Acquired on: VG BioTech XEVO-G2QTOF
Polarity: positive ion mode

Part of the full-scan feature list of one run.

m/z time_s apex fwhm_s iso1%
285.126 290 4.6e2 2 -
111.985 290 3.9e2 4 -
159.968 291 3.8e2 1 -
164.069 291 3.7e2 1 -
154.994 291 3.6e2 1 -
341.150 291 3.9e2 1 -
604.281 291 7.0e2 1 -
152.070 292 3.9e2 1 -
279.090 292 3.6e2 1 -
329.105 292 3.5e2 2 -
184.987 292 4.3e2 4 15
152.073 292 3.8e2 1 -
137.989 293 3.7e2 1 -
207.066 294 5.7e2 2 -
287.144 294 3.3e2 1 -
242.123 294 4.5e2 1 -
666.278 294 4.2e2 1 -
124.077 294 7.2e2 3 -
212.092 294 5.1e2 2 -
330.109 294 3.7e2 2 -
665.283 295 7.8e2 2 56
116.070 295 6.2e2 1 -
329.609 295 5.2e2 2 -
508.209 295 3.9e2 1 41
617.262 295 6.3e2 1 41
287.138 295 4.5e2 1 -
90.510 295 3.6e2 1 -
158.002 295 3.6e2 1 -
242.119 295 6.4e2 2 -
268.578 295 4.1e2 2 43
793.339 295 4.0e2 1 -
483.230 295 4.0e2 1 -
254.609 296 8.1e2 2 -
159.963 296 3.4e2 2 -
527.216 296 6.9e2 1 -
212.095 296 4.3e2 1 -
647.128 296 5.2e2 2 -
794.322 296 3.3e2 1 -
141.958 296 7.3e2 1 -
809.326 296 4.5e2 1 39
165.094 297 3.7e2 1 -
165.090 297 5.1e2 1 -
457.215 297 7.0e2 1 -
154.991 297 6.1e2 4 -
207.066 298 4.8e2 2 -
241.615 298 3.4e2 1 -
111.522 298 3.7e2 4 -
526.223 299 4.3e2 0 -
207.065 299 4.6e2 6 -
169.977 299 7.0e2 3 -
241.205 299 3.6e2 1 -
207.138 299 4.2e2 3 -
90.506 299 3.6e2 1 -
647.134 300 3.7e2 1 -
171.993 300 6.0e2 4 -
158.004 300 4.7e2 6 -
649.281 300 3.9e2 1 -
171.150 300 3.6e2 1 -
229.142 300 4.6e2 3 -
207.158 300 4.0e2 2 -
111.522 301 5.4e2 2 -
159.963 301 3.6e2 2 -
89.507 301 7.5e2 5 -
647.124 301 3.4e2 2 -
184.986 301 5.0e2 2 -
439.201 301 5.1e2 1 -
209.155 301 3.3e2 1 -
457.207 302 4.7e2 1 -
133.102 302 5.4e2 2 -
90.509 302 4.7e2 1 -
439.196 302 7.0e2 2 -
159.965 303 4.4e2 1 -
111.523 303 4.3e2 0 -
154.991 304 5.7e2 5 -
90.506 304 4.6e2 1 -
90.509 304 4.5e2 1 -
159.963 304 3.9e2 3 -
207.065 304 4.2e2 1 -
635.284 305 3.7e2 1 -
89.507 305 7.9e2 1 -
199.989 305 5.9e2 5 -
139.988 305 3.7e2 2 -
90.504 305 3.6e2 1 -
171.152 305 3.3e2 1 -
207.141 306 3.4e2 1 -
621.274 306 6.6e2 1 -
96.961 306 4.8e2 1 -
633.253 306 3.6e2 1 -
336.600 306 4.9e2 1 -
124.078 306 3.9e2 2 -
452.221 306 4.9e2 1 -
329.098 306 4.8e2 1 -
315.109 306 7.8e2 1 36
156.967 306 5.1e2 2 -
617.261 306 4.2e2 3 -
602.272 307 4.7e2 2 47
338.103 307 4.4e2 1 52
288.146 307 3.8e2 1 -
182.082 307 3.6e2 2 -
328.096 307 5.9e2 2 52
673.198 307 5.2e2 1 -
512.204 307 6.3e2 3 -
591.281 307 4.5e2 1 -
452.215 307 5.0e2 2 -
337.103 307 4.7e2 2 -
313.120 307 4.4e2 1 16
111.522 307 4.2e2 4 -
315.105 307 6.6e2 2 -
287.138 307 6.2e2 3 -
647.124 307 3.5e2 1 -
171.993 307 7.8e2 1 -
287.142 307 7.0e2 1 -
301.135 307 3.3e2 1 -
314.599 307 5.9e2 1 -
137.989 307 4.7e2 2 -
89.509 307 5.0e2 1 -
336.597 308 6.5e2 1 58
159.967 308 3.5e2 2 -
98.513 308 3.6e2 1 -
335.059 308 3.5e2 1 -
621.288 309 4.2e2 1 28
171.996 309 7.1e2 1 -
171.149 309 5.0e2 1 -
633.256 309 4.7e2 1 -
109.027 309 3.6e2 1 -
127.039 309 3.4e2 1 -
159.964 310 5.2e2 1 -
111.522 310 4.8e2 1 -
459.124 310 3.7e2 2 -
169.977 310 8.3e2 4 -
488.128 311 5.7e2 2 -
620.266 311 4.3e2 1 -
337.105 311 7.4e2 1 34
184.986 311 4.9e2 5 -
343.117 311 3.6e2 3 -
488.135 311 5.1e2 2 -
337.110 311 7.0e2 2 -
139.989 311 3.4e2 2 -
199.990 312 5.9e2 1 -
137.990 312 4.7e2 2 -
647.130 312 3.6e2 1 20
171.149 312 3.5e2 3 -
207.066 312 4.2e2 3 -
139.989 313 4.2e2 5 -
169.978 314 8.1e2 10 -
199.989 314 5.4e2 4 -
207.066 315 3.4e2 2 -
137.988 315 4.2e2 2 -
111.522 315 3.7e2 1 -
90.505 315 4.3e2 1 -
113.018 315 3.4e2 2 -
98.513 316 3.7e2 2 -
199.988 316 5.4e2 3 -
113.966 317 3.3e2 1 -
543.209 317 6.7e2 1 -
96.962 317 4.7e2 3 -
154.991 317 6.4e2 14 -
209.154 317 3.3e2 1 -
543.204 318 7.0e2 2 -
110.521 318 3.9e2 0 -
158.003 319 6.0e2 5 -
98.512 320 3.7e2 2 -
159.966 320 4.4e2 3 -
156.966 320 4.9e2 3 -
90.506 321 5.3e2 2 -
403.177 321 3.4e2 1 -
139.988 321 4.0e2 2 -
207.066 322 3.6e2 1 -
525.198 322 3.3e2 1 -
159.962 322 4.0e2 2 -
90.508 322 4.1e2 0 -
110.522 323 4.9e2 1 -
159.966 323 3.6e2 1 -
199.987 323 5.5e2 4 -
111.522 323 4.7e2 3 -
171.149 323 4.1e2 1 -
96.962 323 4.6e2 2 -
113.019 323 3.4e2 1 -
111.985 324 3.8e2 2 -
156.964 324 3.7e2 1 -
90.508 324 3.6e2 1 -
112.520 325 4.3e2 1 -
199.991 325 3.9e2 1 -
98.515 325 3.8e2 1 -
209.154 325 3.8e2 1 -
90.505 326 4.8e2 2 -
543.207 326 6.5e2 3 26
184.983 326 3.4e2 1 -
141.984 326 3.3e2 1 -
111.520 326 5.3e2 2 -
159.964 326 4.0e2 3 -
161.095 327 6.2e2 1 -
96.960 327 3.6e2 1 -
229.974 328 3.8e2 1 -
98.513 328 3.9e2 1 -
366.041 328 5.8e2 2 -
163.112 328 6.1e2 2 -
162.100 328 3.8e2 1 -
139.989 328 3.9e2 6 -
395.039 328 3.6e2 2 -
